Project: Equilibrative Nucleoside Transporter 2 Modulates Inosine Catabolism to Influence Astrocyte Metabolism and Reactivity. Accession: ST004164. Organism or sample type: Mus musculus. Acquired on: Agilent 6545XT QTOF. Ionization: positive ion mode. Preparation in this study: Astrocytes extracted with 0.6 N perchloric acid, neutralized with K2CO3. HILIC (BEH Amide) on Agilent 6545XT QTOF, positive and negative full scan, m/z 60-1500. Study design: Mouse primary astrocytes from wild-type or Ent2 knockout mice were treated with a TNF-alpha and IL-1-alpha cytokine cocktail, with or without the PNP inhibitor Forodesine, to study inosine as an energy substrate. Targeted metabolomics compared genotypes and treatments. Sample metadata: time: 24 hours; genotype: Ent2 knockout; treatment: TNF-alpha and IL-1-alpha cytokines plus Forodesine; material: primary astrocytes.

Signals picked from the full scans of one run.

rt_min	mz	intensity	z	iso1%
7.46	706.082	6.3e2	-	-
7.46	706.369	5.8e2	-	-
7.46	988.310	4.8e2	-	-
7.46	180.904	3.2e2	-	-
7.46	155.069	3.9e2	-	-
7.46	618.200	3.6e2	-	-
7.46	99.099	3.5e2	-	-
7.47	176.875	3.2e2	-	-
7.47	250.987	3.0e2	-	-
7.49	375.097	3.6e2	-	-
7.49	142.142	3.4e2	-	-
7.51	172.181	3.2e2	-	-
7.51	251.981	2.9e2	-	-
7.51	84.045	2.9e2	-	-
7.51	100.076	2.8e2	-	-
7.51	140.125	2.7e2	-	-
7.52	201.102	8.3e2	-	-
7.52	110.096	8.0e2	-	-
7.53	123.055	3.0e2	-	-
7.54	122.081	1.3e3	-	-
7.54	212.095	3.7e2	-	-
7.54	113.115	3.1e2	-	-
7.55	124.076	3.1e2	-	-
7.56	127.074	4.0e2	-	-
7.58	281.048	4.3e2	-	-
7.58	359.123	4.2e2	-	-
7.58	137.096	2.5e2	-	-
7.59	624.317	1.3e3	-	-
7.59	716.073	7.9e2	-	-
7.59	1013.297	6.1e2	-	-
7.59	1026.691	3.7e2	-	-
7.59	82.997	2.7e2	-	-
7.60	834.246	1.4e3	3	132
7.60	721.360	1.4e3	-	-
7.60	624.192	1.4e3	-	-
7.60	720.931	1.3e3	-	-
7.60	1005.493	1.2e3	1	38
7.60	840.917	1.2e3	3	119
7.60	85.910	1.0e3	-	-
7.60	736.071	1.0e3	-	-
7.60	721.502	9.8e2	-	-
7.60	735.928	9.1e2	-	-
7.60	715.930	8.5e2	-	-
7.60	1014.097	8.5e2	-	-
7.60	1006.095	8.1e2	-	-
7.60	712.788	7.7e2	1	57
7.60	838.081	7.6e2	-	-
7.60	1247.121	6.9e2	-	-
7.60	862.413	6.3e2	3	96
7.60	1014.497	6.3e2	-	-
7.60	1009.696	6.2e2	-	-
7.60	715.068	6.0e2	-	-
7.60	837.913	5.3e2	3	142
7.60	845.085	5.2e2	3	149
7.60	1246.870	5.1e2	2	123
7.60	730.793	5.1e2	-	-
7.60	1247.622	5.1e2	-	-
7.60	718.641	4.9e2	-	-
7.60	1013.098	4.9e2	-	-
7.60	871.575	4.8e2	-	-
7.60	1035.294	4.4e2	-	-
7.60	725.215	4.4e2	-	-
7.60	736.501	4.3e2	-	-
7.60	718.784	4.2e2	-	-
7.60	840.750	4.1e2	-	-
7.60	855.578	4.1e2	-	-
7.60	1018.895	4.0e2	-	-
7.60	859.577	3.8e2	-	-
7.60	747.068	2.7e2	-	-
7.61	721.218	1.5e3	-	-
7.61	715.500	1.5e3	1	30
7.61	715.643	1.4e3	-	-
7.61	713.504	1.3e3	-	-
7.61	1005.694	1.3e3	-	-
7.61	1030.093	1.3e3	-	-
7.61	1029.893	1.2e3	-	-
7.61	858.247	1.1e3	3	136
7.61	623.942	1.0e3	2	94
7.61	715.789	1.0e3	-	-
7.61	1005.895	9.9e2	-	-
7.61	831.417	9.3e2	-	-
7.61	713.648	9.1e2	-	-
7.61	1029.691	9.0e2	1	63
7.61	735.785	8.4e2	-	-
7.61	621.945	8.3e2	-	-
7.61	858.078	7.8e2	3	204
7.61	724.646	7.5e2	-	-
7.61	1014.297	6.9e2	-	-
7.61	724.933	6.8e2	-	-
7.61	862.578	6.2e2	3	88
7.61	1009.096	6.0e2	-	-
7.61	1013.896	5.9e2	1	55
7.61	725.075	5.9e2	-	-
7.61	721.645	5.9e2	-	-
7.61	1030.494	5.7e2	-	-
7.61	724.503	5.7e2	-	-
7.61	1009.298	5.6e2	-	-
7.61	735.642	5.4e2	-	-
7.61	1029.493	5.3e2	-	-
7.61	844.583	5.1e2	3	120
7.61	1035.092	4.9e2	-	-
7.61	1009.497	4.7e2	-	-
7.61	624.568	4.6e2	-	-
7.61	720.789	4.3e2	-	-
7.61	1034.693	4.3e2	-	-
7.61	739.643	4.1e2	-	-
7.61	1026.491	4.1e2	-	-
7.61	855.412	4.0e2	-	-
7.61	747.354	3.9e2	-	-
7.61	857.573	3.8e2	-	-
7.61	780.700	3.8e2	-	-
7.61	869.918	3.8e2	-	-
7.61	1034.293	3.7e2	-	-
7.61	718.499	3.6e2	-	-
7.61	1026.089	3.5e2	-	-
7.61	730.650	3.4e2	-	-
7.61	626.939	3.2e2	-	-
7.61	1045.489	3.1e2	-	-
7.61	624.067	1.5e3	-	-
7.61	841.084	1.4e3	3	95
7.61	715.213	1.3e3	1	67
7.61	736.214	1.3e3	-	-
7.61	1241.123	9.4e2	-	-
7.61	1005.291	9.1e2	1	55
7.61	1030.294	8.5e2	-	-
7.61	1000.692	7.7e2	-	-
7.61	724.790	6.5e2	-	-
7.61	834.079	6.1e2	-	-
7.61	1013.696	5.9e2	1	86
7.61	1034.893	5.0e2	-	-
7.61	1008.896	5.0e2	-	-
7.61	1013.496	5.0e2	-	-
7.61	730.938	4.9e2	-	-
7.61	1026.289	4.8e2	-	-
7.61	1034.493	3.5e2	1	93
7.61	733.496	3.5e2	-	-
7.61	871.744	3.4e2	-	-
7.61	854.246	3.4e2	-	-
7.61	731.082	3.1e2	-	-
7.61	1026.893	2.4e2	-	-
7.62	1005.090	4.3e2	-	-
7.62	857.270	4.1e2	-	-
7.62	780.975	3.8e2	-	-
7.63	111.044	2.5e2	-	-
7.65	952.856	4.6e2	-	-
7.65	313.162	2.7e2	-	-
7.66	779.790	3.7e2	-	-
7.66	128.125	2.3e2	-	-
7.69	110.071	6.4e2	-	-
7.69	156.149	3.2e2	-	-
7.70	180.998	3.7e2	-	-
7.71	99.099	3.7e2	-	-
7.71	127.074	3.3e2	-	-
7.71	954.192	3.1e2	-	-
7.71	712.362	7.7e2	-	-
7.72	712.220	6.6e2	-	-
7.72	712.076	6.1e2	-	-
7.73	712.507	4.7e2	-	-
7.74	153.091	3.1e2	-	-
7.76	109.101	4.3e2	-	-
7.76	482.269	5.1e2	-	-
7.76	132.076	3.2e2	-	-
7.76	165.054	3.0e2	-	-
7.78	857.370	3.6e2	-	-
7.78	205.034	3.2e2	-	-
7.78	250.986	2.6e2	-	-
7.79	142.142	2.9e2	-	-
7.81	100.075	3.1e2	-	-
7.82	780.793	4.4e2	-	-
7.82	144.102	3.8e2	-	-
7.86	143.154	4.1e2	-	-
7.86	152.070	3.1e2	-	-
7.86	304.899	2.5e2	-	-
7.86	781.698	3.4e2	-	-
7.87	73.085	4.2e2	-	-
7.87	139.075	3.3e2	-	-
7.87	105.954	2.7e2	-	-
7.88	147.169	5.2e2	-	-
7.88	180.998	3.7e2	-	-
7.88	956.629	3.7e2	-	-
7.88	155.069	2.6e2	-	-
7.89	218.185	4.1e2	-	-
7.89	109.065	4.0e2	-	-
7.89	84.045	3.2e2	-	-
7.90	79.054	3.7e2	-	-
7.90	119.087	3.2e2	-	-
7.91	103.955	5.7e2	-	-
7.91	715.812	3.1e2	-	-
7.91	153.138	4.1e2	-	-
7.92	123.117	2.9e2	-	-
7.93	375.097	3.2e2	-	-
7.93	142.141	3.0e2	-	-
7.93	421.328	2.3e2	-	-
7.95	132.076	4.2e2	-	-
7.96	1074.583	5.0e2	-	-
7.96	107.086	3.0e2	-	-
7.97	183.101	2.8e2	-	-
7.98	82.998	3.1e2	-	-
8.00	138.066	5.7e2	-	-
8.00	780.884	4.7e2	-	-
